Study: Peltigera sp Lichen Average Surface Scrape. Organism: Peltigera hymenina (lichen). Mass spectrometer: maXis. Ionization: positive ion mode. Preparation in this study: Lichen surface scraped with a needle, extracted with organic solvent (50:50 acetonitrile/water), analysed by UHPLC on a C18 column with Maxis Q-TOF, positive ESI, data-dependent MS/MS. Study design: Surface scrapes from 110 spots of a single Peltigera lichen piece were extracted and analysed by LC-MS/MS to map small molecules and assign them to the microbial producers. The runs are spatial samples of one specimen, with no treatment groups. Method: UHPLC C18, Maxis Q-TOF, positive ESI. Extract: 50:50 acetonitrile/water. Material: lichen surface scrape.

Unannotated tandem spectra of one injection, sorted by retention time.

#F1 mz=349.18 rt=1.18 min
78.72 8
137.06 10
189.03 9
190.11 8
195.02 8
198.99 8
219.17 8
265.05 8
269.97 9
276.12 9
283.08 9
295.20 10
318.69 9
323.64 10
343.12 9
347.20 9
349.18 100
349.28 8

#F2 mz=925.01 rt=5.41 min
79.34 3
90.14 3
132.55 3
250.91 3
410.81 3
587.18 3
677.98 7
772.26 3
789.98 5
791.02 4
892.34 3
920.26 3
921.05 3
921.83 5
922.01 100
922.32 3
922.62 3
923.01 20

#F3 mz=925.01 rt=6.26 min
250.93 3
281.90 3
329.80 4
341.93 4
433.94 4
442.97 4
553.20 4
592.77 4
677.97 4
789.35 4
789.96 5
790.00 7
790.99 5
835.87 4
901.50 4
922.01 100
922.83 4
923.02 43

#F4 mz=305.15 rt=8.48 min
124.72 4
219.18 5
225.88 5
230.50 4
233.90 4
239.43 6
245.00 6
247.02 4
263.91 4
265.01 6
280.86 5
281.90 5
292.54 5
302.16 5
303.11 5
305.16 100
305.22 5
305.25 6

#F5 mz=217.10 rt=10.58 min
46.08 7
57.42 6
77.33 6
82.97 7
83.02 11
93.46 6
95.09 6
101.02 7
106.21 7
109.66 6
138.05 7
138.78 6
146.47 7
165.79 9
186.15 6
217.10 100

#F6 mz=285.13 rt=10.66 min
78.64 22
85.24 17
111.12 24
123.11 17
168.81 18
177.11 46
201.93 22
223.24 18
230.87 16
231.72 16
234.36 18
248.41 18
256.12 19
261.89 18
283.18 22
285.13 100
285.20 17
285.29 23

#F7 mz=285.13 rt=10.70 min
45.01 9
104.07 6
106.09 8
127.54 7
128.39 7
140.41 7
153.06 7
159.00 7
171.00 7
183.47 8
213.07 7
219.88 8
235.61 7
241.89 8
265.25 7
281.64 8
285.13 100
285.20 10

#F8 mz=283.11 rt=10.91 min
50.33 9
67.16 8
106.82 8
108.02 8
165.90 7
180.59 7
201.00 9
205.73 9
209.95 8
211.06 25
212.00 8
212.06 8
239.14 8
239.87 10
272.20 8
281.10 13
283.11 100
283.18 9

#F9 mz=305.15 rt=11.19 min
95.05 4
119.56 4
134.66 4
138.72 4
153.01 4
157.10 4
197.22 4
201.39 4
204.17 3
219.99 4
240.11 4
256.91 4
257.49 4
281.92 4
285.88 4
289.58 4
305.16 100
305.23 6

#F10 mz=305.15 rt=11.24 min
66.00 4
86.21 4
130.02 5
156.50 5
198.94 4
205.44 5
208.95 4
211.16 5
213.44 5
225.92 4
237.97 4
259.39 6
263.51 4
263.90 7
265.98 4
280.86 5
286.02 5
305.16 100

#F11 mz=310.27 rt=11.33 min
67.31 8
102.45 9
139.89 8
144.09 9
185.97 12
191.39 9
191.98 8
193.08 12
207.36 13
244.37 10
251.21 9
273.67 9
275.41 10
278.71 10
284.49 9
289.13 9
294.91 9
310.27 100

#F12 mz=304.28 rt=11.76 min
61.72 7
68.05 7
80.60 7
91.33 6
122.08 7
172.85 7
179.48 6
186.55 6
252.17 7
256.26 16
257.26 10
257.32 7
264.42 6
265.00 6
297.67 7
304.18 6
304.28 100
304.55 6

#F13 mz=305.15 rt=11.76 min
58.62 6
140.60 8
159.48 7
160.13 6
167.86 6
173.03 6
183.70 7
185.42 10
192.06 6
241.11 6
245.90 6
247.89 6
256.26 37
287.35 6
302.40 8
304.81 6
305.16 100
305.29 17

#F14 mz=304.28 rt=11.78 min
118.09 5
182.84 3
183.77 4
185.06 3
185.17 3
204.95 3
208.88 3
217.08 4
219.14 4
219.90 4
252.88 4
256.26 11
257.27 4
257.59 3
268.90 3
300.90 4
304.28 100
304.45 4

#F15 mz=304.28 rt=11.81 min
58.86 7
86.09 7
159.00 7
181.83 8
192.31 7
201.15 8
201.31 8
223.98 8
224.23 7
228.32 8
246.90 8
256.26 19
257.27 12
261.59 11
269.94 8
289.25 8
294.06 8
304.28 100

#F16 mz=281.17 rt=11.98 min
51.16 7
99.78 6
121.82 8
150.02 9
165.08 8
171.06 20
172.07 7
175.12 8
214.93 10
227.89 7
262.45 8
262.59 8
271.87 7
272.68 7
279.09 7
279.15 9
279.20 8
281.17 100

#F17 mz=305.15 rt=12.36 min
76.79 7
84.58 5
105.41 6
131.17 7
145.96 6
172.21 6
190.87 8
208.88 6
211.26 6
215.86 6
220.09 6
229.88 6
238.84 7
266.85 10
274.00 7
287.04 6
291.92 7
305.16 100

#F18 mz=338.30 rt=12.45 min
80.16 7
111.12 6
140.09 6
152.95 6
157.08 6
159.09 6
169.45 7
173.06 7
240.35 6
242.89 7
256.94 6
265.71 7
286.11 7
296.85 6
319.87 6
336.21 8
336.24 7
338.30 100

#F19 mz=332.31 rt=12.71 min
49.35 6
141.97 5
143.19 5
154.97 5
160.42 5
163.26 5
171.86 5
187.94 5
222.45 5
228.16 6
258.38 5
263.89 5
276.12 5
279.06 5
284.29 8
285.29 11
285.84 5
332.31 100

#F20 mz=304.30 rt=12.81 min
50.68 3
60.79 3
69.90 3
91.06 5
105.99 4
171.29 3
206.12 4
212.24 5
227.89 4
228.55 4
235.44 3
240.97 4
243.04 3
245.07 7
251.72 3
285.34 3
295.77 4
304.30 100

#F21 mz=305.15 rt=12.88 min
61.12 2
63.55 2
70.73 2
112.80 2
120.29 2
121.10 2
185.78 2
188.15 2
205.93 2
212.24 5
228.18 2
237.30 2
244.34 2
265.91 2
282.84 2
288.34 2
305.16 100
305.30 4

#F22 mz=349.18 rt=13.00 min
70.36 7
93.88 9
101.05 7
126.34 7
182.59 10
229.04 8
233.15 7
242.21 7
251.03 7
264.89 7
267.20 7
313.88 7
324.65 8
347.19 11
347.24 8
347.32 7
349.18 100
349.23 13

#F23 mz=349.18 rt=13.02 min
58.61 8
123.05 8
133.11 8
154.28 9
178.09 8
178.14 7
262.68 9
267.84 8
276.12 10
287.20 8
295.51 9
310.21 9
331.41 10
335.98 9
341.13 8
347.20 8
348.99 9
349.18 100

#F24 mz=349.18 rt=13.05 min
78.27 7
143.16 7
171.51 11
172.98 6
184.90 10
205.44 8
207.87 7
231.92 9
234.59 7
237.87 8
252.17 8
252.86 7
256.26 8
286.93 8
329.07 7
329.58 8
347.30 7
349.18 100

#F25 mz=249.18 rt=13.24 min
56.19 6
110.34 5
135.12 9
137.13 8
145.53 7
149.12 5
153.12 15
154.41 6
166.43 5
185.92 5
191.18 7
196.96 6
203.11 5
208.21 7
208.94 8
209.19 10
249.14 6
249.18 100

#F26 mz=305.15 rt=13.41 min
47.44 4
55.29 4
119.09 4
129.86 3
132.96 4
151.11 3
152.78 4
162.87 3
172.10 4
188.43 3
197.56 4
214.61 4
220.17 4
243.19 3
249.18 10
263.12 4
303.11 4
305.16 100

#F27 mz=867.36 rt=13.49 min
148.00 4
174.08 3
273.58 4
284.89 3
288.88 3
314.85 4
430.15 3
437.18 6
438.51 3
444.14 3
452.01 4
453.17 100
453.95 3
454.17 30
455.17 31
456.17 6
825.04 3
832.77 3

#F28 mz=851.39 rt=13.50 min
164.95 2
167.49 2
257.59 2
260.25 2
261.76 2
296.11 2
303.12 2
338.48 2
348.24 2
356.71 2
437.00 2
437.19 100
438.20 46
438.31 2
439.20 11
594.06 2
791.78 2
851.41 2

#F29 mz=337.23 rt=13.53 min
51.91 2
100.47 1
220.81 1
226.21 1
229.11 1
236.09 2
239.16 10
240.16 2
269.17 1
273.15 1
296.19 2
299.08 2
306.17 1
315.10 2
322.26 1
335.22 2
337.23 100
337.55 1

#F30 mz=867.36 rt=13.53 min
194.53 3
215.40 3
233.67 4
243.46 3
274.81 3
281.49 3
314.69 3
335.72 3
339.77 3
366.98 3
401.80 3
437.20 4
440.06 3
452.54 3
453.04 3
453.17 100
454.17 39
455.17 15

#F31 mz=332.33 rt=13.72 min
91.05 9
109.10 7
118.51 8
141.09 8
207.98 8
222.02 7
222.55 8
235.89 8
237.98 7
240.27 17
252.19 8
262.14 8
270.83 7
273.55 7
285.86 8
308.88 8
330.24 8
332.33 100

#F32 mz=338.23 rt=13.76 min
58.60 67
151.11 37
151.96 35
203.36 37
229.15 44
239.16 38
240.03 46
247.23 49
253.94 44
261.15 41
278.87 44
291.06 42
295.97 40
321.24 45
332.13 38
336.26 43
338.12 37
338.24 100

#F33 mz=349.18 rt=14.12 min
139.75 5
204.87 4
243.17 4
256.04 4
257.12 4
257.99 5
265.89 4
292.17 4
301.02 4
303.86 5
304.75 4
322.28 4
323.22 4
331.53 4
333.20 5
348.90 5
349.18 100
349.26 5

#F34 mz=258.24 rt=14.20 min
99.81 26
100.07 26
107.60 28
120.16 28
123.01 31
128.74 28
155.70 27
173.66 35
189.10 30
192.57 28
217.86 31
237.95 31
239.15 29
240.23 97
241.20 28
241.23 32
258.15 28
258.24 100

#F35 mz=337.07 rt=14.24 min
98.39 7
112.64 7
125.02 7
136.49 6
141.95 7
149.14 8
172.97 6
175.98 8
184.90 7
197.25 8
239.16 12
265.51 8
267.06 8
277.21 7
293.92 8
327.02 7
337.07 100
337.17 7

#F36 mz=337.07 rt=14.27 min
76.10 10
141.96 9
160.11 7
163.51 10
247.25 8
254.87 7
257.88 8
268.69 9
269.85 7
271.91 7
276.19 7
277.28 10
332.59 9
335.18 12
336.99 8
337.07 100
337.23 23
337.36 8

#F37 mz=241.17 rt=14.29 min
76.76 5
78.34 4
111.04 4
123.37 4
137.13 5
155.00 4
156.12 6
159.12 4
160.05 6
177.33 5
179.11 4
181.13 5
181.82 4
186.03 4
204.42 5
212.13 5
239.16 16
241.18 100

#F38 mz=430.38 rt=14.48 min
59.76 8
128.65 10
137.05 11
161.80 8
219.17 11
226.95 9
296.47 9
311.29 84
312.29 11
314.85 9
336.26 8
366.18 8
385.15 8
396.30 12
398.87 11
421.60 8
427.29 8
430.39 100

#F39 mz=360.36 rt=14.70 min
92.08 5
107.40 4
110.78 4
214.74 4
223.61 5
236.75 5
242.93 4
247.84 4
268.30 15
268.34 4
269.30 5
273.00 4
284.62 4
295.60 4
331.91 4
355.18 4
358.20 5
360.36 100

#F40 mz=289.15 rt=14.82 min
55.06 3
77.58 3
86.90 3
129.59 3
131.80 3
149.83 4
150.41 3
151.43 3
172.00 3
177.03 5
185.80 3
233.09 36
234.09 4
254.66 3
285.21 3
285.43 3
289.06 4
289.15 100

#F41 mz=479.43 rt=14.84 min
120.01 5
148.99 7
173.08 6
243.24 6
271.20 6
282.66 6
289.13 6
321.33 25
405.36 5
421.37 11
439.91 5
450.93 6
461.43 32
462.43 9
463.42 9
477.43 8
479.44 100
479.54 5

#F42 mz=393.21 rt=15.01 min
109.99 9
113.01 7
149.03 8
183.20 8
212.19 8
219.95 7
253.19 7
269.05 8
271.20 7
295.11 10
308.15 8
311.17 9
332.30 8
391.17 8
391.29 7
393.21 100
393.26 14
393.33 10

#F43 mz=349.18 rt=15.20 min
114.58 7
147.73 7
174.75 7
179.36 6
207.13 7
209.68 6
218.19 7
233.28 11
245.00 8
291.48 8
301.19 7
305.94 10
329.19 6
331.21 7
333.28 7
345.17 6
347.26 6
349.18 100

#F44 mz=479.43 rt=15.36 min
125.14 7
126.60 7
173.08 7
225.14 11
226.13 7
226.88 7
321.32 8
330.04 6
401.88 8
420.36 6
421.36 15
422.36 13
423.37 9
442.43 6
461.43 38
462.43 21
471.29 7
479.44 100

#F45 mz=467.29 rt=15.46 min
95.88 6
186.91 6
187.99 6
216.45 6
239.00 6
252.45 7
281.15 6
300.14 6
327.29 6
343.18 5
343.85 6
352.17 7
380.22 5
392.05 6
417.84 7
457.82 6
467.30 100
467.36 5

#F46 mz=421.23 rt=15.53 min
91.35 8
121.10 7
130.63 7
149.02 6
167.04 7
211.35 7
227.95 7
271.12 6
284.15 8
299.16 7
300.49 7
321.14 11
352.32 7
354.75 7
419.16 7
419.24 6
421.23 100
421.32 6

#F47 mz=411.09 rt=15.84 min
51.04 6
80.70 6
87.80 5
107.79 6
187.03 5
190.16 6
193.20 6
194.01 7
242.02 5
245.38 7
255.18 6
263.17 5
282.11 5
283.01 5
293.22 6
372.15 7
409.29 7
411.09 100

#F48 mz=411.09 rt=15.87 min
92.44 6
166.16 6
210.19 6
215.91 6
231.01 5
255.14 7
262.41 6
288.92 6
344.91 5
357.27 7
369.87 6
380.74 6
393.34 6
409.19 7
409.30 6
409.40 6
411.09 100
411.29 6

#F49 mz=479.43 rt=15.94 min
89.03 11
122.50 11
173.08 15
223.50 10
225.15 13
265.94 9
314.17 10
321.32 15
421.36 16
422.36 17
424.36 12
434.32 10
461.43 61
462.43 37
463.42 18
477.31 9
479.26 10
479.44 100

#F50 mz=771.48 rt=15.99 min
74.67 7
139.11 7
158.96 6
173.07 6
199.26 6
242.93 7
257.67 6
295.87 6
298.02 6
301.15 8
375.14 7
433.16 6
495.33 6
510.49 7
648.06 6
662.07 6
697.48 6
771.48 100

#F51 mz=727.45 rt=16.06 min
173.08 5
216.92 6
276.12 5
296.98 5
297.25 5
300.94 6
301.14 9
302.13 5
349.90 5
366.90 5
431.03 5
463.24 6
540.29 5
546.46 5
694.43 5
703.94 5
727.34 7
727.46 100

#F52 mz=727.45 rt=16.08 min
124.62 4
159.97 5
229.00 4
294.93 4
297.23 7
301.14 11
343.28 3
399.67 3
450.28 4
543.89 4
623.11 4
630.03 4
641.88 3
685.43 3
714.04 4
724.47 4
727.46 100
727.60 4

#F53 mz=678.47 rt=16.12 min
207.00 42
248.23 47
250.21 86
273.14 49
296.10 42
397.23 45
441.33 42
446.62 48
494.24 67
519.97 45
570.72 43
577.20 53
619.25 48
651.01 43
661.46 73
675.48 52
675.68 54
678.46 100

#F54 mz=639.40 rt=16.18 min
87.82 2
108.01 2
170.11 2
171.07 2
243.12 2
252.89 2
369.89 2
419.19 3
419.84 2
505.36 2
535.31 2
542.08 2
553.29 3
554.31 3
564.26 2
633.74 2
636.47 3
639.41 100

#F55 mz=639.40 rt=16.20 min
142.06 3
191.80 3
192.92 3
211.10 3
226.95 4
230.11 3
274.13 3
288.92 3
301.21 3
306.13 4
321.12 3
355.52 3
448.54 3
514.72 3
561.41 3
624.44 3
639.33 4
639.41 100

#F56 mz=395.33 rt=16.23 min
82.45 9
100.95 9
137.45 8
151.08 9
155.09 9
169.10 9
200.17 11
217.16 8
293.22 8
300.40 8
325.26 8
337.30 12
343.23 8
377.32 12
393.21 100
393.29 12
395.21 11
395.33 19

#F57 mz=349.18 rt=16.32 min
115.60 4
150.41 4
154.86 5
156.13 4
159.57 5
165.11 4
182.25 4
194.08 5
283.91 4
285.23 6
305.29 4
312.13 5
324.09 4
345.50 5
347.12 6
347.19 4
349.18 100
349.23 4

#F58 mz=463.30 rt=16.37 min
61.03 3
156.08 3
172.06 2
181.80 2
186.12 2
199.10 3
215.25 2
243.13 3
337.16 5
354.43 2
375.22 3
377.19 3
377.29 2
447.42 2
455.44 3
459.73 3
463.22 2
463.30 100

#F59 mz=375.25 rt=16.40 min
124.21 7
135.97 6
143.93 6
149.12 6
175.61 7
220.95 6
299.29 6
305.15 7
309.24 6
310.87 6
319.30 6
328.67 6
370.39 6
373.18 13
373.28 8
375.19 6
375.25 100
375.32 13

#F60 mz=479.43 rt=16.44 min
91.06 6
93.54 5
101.04 5
125.11 5
126.11 7
185.04 5
196.33 5
208.64 6
225.14 11
421.36 14
423.38 8
424.38 6
461.43 39
462.43 19
463.43 13
479.09 8
479.38 5
479.44 100

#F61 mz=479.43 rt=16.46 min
111.11 5
125.11 7
173.08 6
225.14 10
226.95 7
321.32 5
345.89 5
369.55 5
374.71 5
383.19 5
421.36 10
422.36 12
423.37 8
461.43 27
462.42 23
463.42 6
477.42 13
479.44 100

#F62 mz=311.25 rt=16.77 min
57.29 9
112.87 9
149.03 9
160.61 9
163.47 11
163.99 8
210.40 10
239.24 9
248.07 11
262.98 9
281.20 9
288.19 10
291.10 8
308.17 8
309.13 15
309.20 96
309.37 10
311.25 100

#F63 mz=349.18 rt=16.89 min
117.86 6
154.24 4
201.14 5
204.79 4
205.15 4
208.59 4
229.04 5
248.46 4
256.96 4
278.96 4
288.37 5
291.05 4
303.16 5
307.27 4
309.20 11
310.21 4
349.18 100
349.29 5

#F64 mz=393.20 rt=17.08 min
130.99 5
150.03 7
150.63 5
161.55 6
177.13 6
207.15 6
227.09 7
276.19 8
277.20 5
278.01 5
295.19 5
298.15 5
309.87 6
343.07 6
354.27 7
391.18 5
393.21 100
393.35 8

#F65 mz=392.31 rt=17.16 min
48.45 32
52.25 34
135.70 38
192.21 47
205.80 32
207.06 39
207.15 36
214.43 42
221.18 33
329.07 34
373.13 39
374.30 57
375.22 37
375.32 32
383.37 34
392.16 33
392.31 100
392.70 43

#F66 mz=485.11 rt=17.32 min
123.27 3
199.13 3
200.92 2
202.09 3
226.57 2
294.81 2
313.17 2
313.27 4
314.28 4
357.35 3
402.80 2
478.81 2
480.34 3
482.29 6
482.44 3
482.80 3
483.14 2
485.11 100

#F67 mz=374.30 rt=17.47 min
117.00 9
122.67 6
137.33 7
138.13 7
147.04 8
163.29 7
209.03 6
261.17 6
293.48 6
305.14 12
308.89 6
313.85 9
371.16 6
372.16 6
372.22 6
374.01 6
374.22 6
374.30 100

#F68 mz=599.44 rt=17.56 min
120.87 4
173.95 4
249.27 4
331.25 4
378.47 4
379.28 5
404.76 4
465.23 4
490.09 4
493.09 4
525.32 4
525.47 4
596.34 4
597.27 4
597.41 13
599.34 8
599.37 7
599.45 100

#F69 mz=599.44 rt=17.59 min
125.09 3
138.93 3
181.02 3
201.11 3
220.13 3
226.96 3
262.14 3
373.23 3
442.32 3
535.26 3
549.25 3
552.88 2
555.49 3
565.74 3
596.79 3
597.42 17
599.45 100
599.55 3

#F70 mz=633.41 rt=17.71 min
129.10 9
158.96 8
207.72 9
226.95 8
227.95 6
252.86 10
286.88 7
287.96 7
293.89 6
317.20 8
331.89 7
430.91 21
569.31 8
599.86 7
630.45 8
631.12 16
633.11 8
633.41 100

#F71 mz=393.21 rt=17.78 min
78.16 6
95.07 9
149.02 6
153.53 6
225.19 6
243.09 9
253.15 6
286.22 6
298.48 6
311.28 8
339.19 6
347.19 6
355.34 7
357.52 8
371.18 6
375.11 7
393.21 100
393.29 11

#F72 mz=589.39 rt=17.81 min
169.30 7
191.14 8
217.09 9
242.60 8
250.81 7
305.21 7
311.24 7
319.85 7
385.34 7
393.04 8
410.29 7
474.39 8
555.34 7
555.84 8
556.37 7
585.55 7
589.25 7
589.39 100

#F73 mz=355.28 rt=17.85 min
86.79 8
98.10 8
117.03 9
173.62 7
173.94 10
213.11 8
213.94 8
214.61 11
305.59 7
336.30 8
338.34 8
339.35 8
353.17 7
353.21 8
353.26 5
353.30 8
355.28 100

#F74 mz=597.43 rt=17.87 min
110.29 10
131.22 7
173.08 7
226.94 14
251.37 7
299.06 6
311.26 7
325.17 7
329.24 7
356.08 7
424.91 7
460.95 7
563.49 7
594.52 7
597.03 7
597.28 9
597.44 100
597.71 8
